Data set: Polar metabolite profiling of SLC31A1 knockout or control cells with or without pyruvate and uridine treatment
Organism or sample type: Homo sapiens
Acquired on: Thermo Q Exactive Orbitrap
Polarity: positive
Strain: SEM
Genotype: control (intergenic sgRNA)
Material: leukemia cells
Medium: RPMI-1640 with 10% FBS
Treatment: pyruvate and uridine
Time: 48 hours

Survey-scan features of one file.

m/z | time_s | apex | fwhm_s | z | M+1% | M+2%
447.111 | 526 | 1.3e5 | 45 | - | - | -
128.034 | 526 | 1.3e5 | 27 | - | - | -
208.045 | 526 | 1.2e5 | 24 | - | - | -
398.015 | 526 | 9.5e4 | 16 | - | - | -
562.103 | 526 | 8.9e4 | 16 | - | - | -
370.096 | 526 | 8.7e4 | 12 | - | - | -
216.050 | 526 | 7.4e4 | 10 | - | - | -
333.245 | 526 | 6.7e4 | 7 | - | - | -
274.055 | 526 | 6.1e4 | 9 | - | - | -
486.070 | 527 | 3.4e5 | 19 | - | - | -
168.011 | 527 | 2.9e5 | 15 | - | - | -
218.066 | 527 | 2.5e5 | 18 | - | - | -
380.117 | 527 | 1.9e5 | 49 | - | - | -
400.143 | 527 | 1.9e5 | 34 | - | - | -
255.016 | 527 | 1.8e5 | 13 | - | - | -
149.064 | 527 | 1.7e5 | 16 | - | - | -
258.054 | 527 | 1.4e5 | 40 | - | - | -
146.045 | 527 | 1.2e5 | 34 | - | - | -
234.061 | 527 | 1.2e5 | 13 | - | - | -
485.073 | 527 | 1.2e5 | 18 | - | - | -
405.207 | 527 | 1.1e5 | 13 | - | - | -
373.074 | 527 | 1.1e5 | 50 | - | - | -
113.023 | 527 | 9.6e4 | 25 | - | - | -
406.096 | 527 | 9.2e4 | 19 | - | - | -
211.071 | 527 | 8.8e4 | 28 | - | - | -
185.044 | 527 | 8.6e4 | 22 | - | - | -
202.035 | 527 | 6.9e4 | 7 | - | - | -
375.051 | 527 | 6.5e4 | 12 | - | - | -
273.059 | 527 | 6.1e4 | 10 | - | - | -
387.101 | 527 | 6.0e4 | 12 | - | - | -
199.021 | 529 | 3.6e5 | 15 | - | - | -
324.091 | 529 | 3.3e5 | 27 | - | - | -
394.076 | 529 | 2.9e5 | 19 | - | - | -
156.029 | 529 | 2.0e5 | 19 | - | - | -
274.092 | 529 | 2.0e5 | 22 | - | - | -
273.071 | 529 | 1.4e5 | 15 | - | - | -
176.055 | 529 | 1.4e5 | 16 | - | - | -
318.092 | 529 | 1.1e5 | 10 | - | - | -
108.011 | 529 | 1.0e5 | 12 | - | - | -
491.100 | 529 | 1.0e5 | 7 | - | - | -
373.035 | 529 | 9.7e4 | 15 | - | - | -
209.044 | 529 | 8.0e4 | 46 | - | - | -
374.106 | 529 | 5.6e4 | 15 | - | - | -
72.080 | 530 | 3.4e5 | 9 | - | - | -
206.066 | 530 | 2.9e5 | 12 | - | - | -
288.069 | 530 | 2.5e5 | 19 | - | - | -
237.006 | 530 | 2.2e5 | 19 | - | - | -
270.054 | 530 | 1.6e5 | 24 | - | - | -
584.066 | 530 | 1.5e5 | 7 | - | - | -
693.129 | 530 | 1.5e5 | 21 | - | - | -
430.062 | 530 | 1.5e5 | 22 | - | - | -
414.058 | 530 | 1.3e5 | 19 | - | - | -
374.129 | 530 | 1.2e5 | 10 | - | - | -
243.049 | 530 | 1.1e5 | 12 | - | - | -
92.016 | 530 | 1.1e5 | 7 | - | - | -
567.050 | 530 | 1.0e5 | 10 | - | - | -
366.101 | 530 | 8.9e4 | 22 | - | - | -
171.055 | 530 | 7.7e4 | 12 | - | - | -
95.013 | 532 | 3.2e5 | 15 | - | - | -
98.984 | 532 | 2.4e5 | 7 | - | - | -
337.093 | 532 | 2.3e5 | 36 | - | - | -
370.050 | 532 | 2.2e5 | 19 | - | - | -
97.027 | 532 | 2.1e5 | 16 | - | - | -
292.102 | 532 | 1.7e5 | 108 | - | - | -
276.998 | 532 | 1.5e5 | 18 | - | - | -
87.016 | 532 | 1.3e5 | 12 | - | - | -
303.069 | 532 | 1.2e5 | 36 | - | - | -
442.117 | 532 | 1.1e5 | 16 | - | - | -
286.112 | 532 | 1.0e5 | 10 | - | - | -
158.045 | 532 | 9.2e4 | 18 | - | - | -
376.066 | 532 | 9.2e4 | 15 | - | - | -
137.059 | 532 | 8.0e4 | 7 | - | - | -
447.072 | 532 | 6.6e4 | 10 | - | - | -
695.126 | 533 | 1.4e5 | 6 | - | - | -
390.102 | 533 | 1.2e5 | 16 | - | - | -
329.086 | 533 | 1.1e5 | 19 | - | - | -
417.067 | 533 | 1.1e5 | 30 | - | - | -
112.023 | 533 | 8.9e4 | 9 | - | - | -
310.112 | 533 | 8.8e4 | 9 | - | - | -
393.081 | 533 | 8.5e4 | 13 | - | - | -
323.079 | 533 | 8.4e4 | 19 | - | - | -
400.014 | 533 | 7.6e4 | 9 | - | - | -
366.137 | 533 | 7.4e4 | 15 | - | - | -
103.058 | 533 | 5.7e4 | 13 | - | - | -
248.035 | 535 | 1.9e5 | 10 | - | - | -
122.096 | 535 | 1.5e5 | 196 | - | - | -
531.092 | 535 | 1.5e5 | 10 | - | - | -
434.096 | 535 | 1.3e5 | 46 | - | - | -
351.042 | 535 | 1.2e5 | 15 | - | - | -
551.073 | 535 | 1.2e5 | 15 | - | - | -
376.040 | 535 | 1.0e5 | 12 | - | - | -
329.004 | 535 | 8.8e4 | 41 | - | - | -
311.050 | 535 | 8.8e4 | 12 | - | - | -
368.117 | 535 | 7.6e4 | 12 | - | - | -
101.016 | 535 | 7.3e4 | 22 | - | - | -
181.097 | 536 | 2.6e5 | 27 | - | - | -
130.033 | 536 | 1.6e5 | 7 | - | - | -
458.085 | 536 | 1.3e5 | 21 | - | - | -
391.017 | 536 | 1.1e5 | 30 | - | - | -
212.055 | 536 | 7.7e4 | 24 | - | - | -
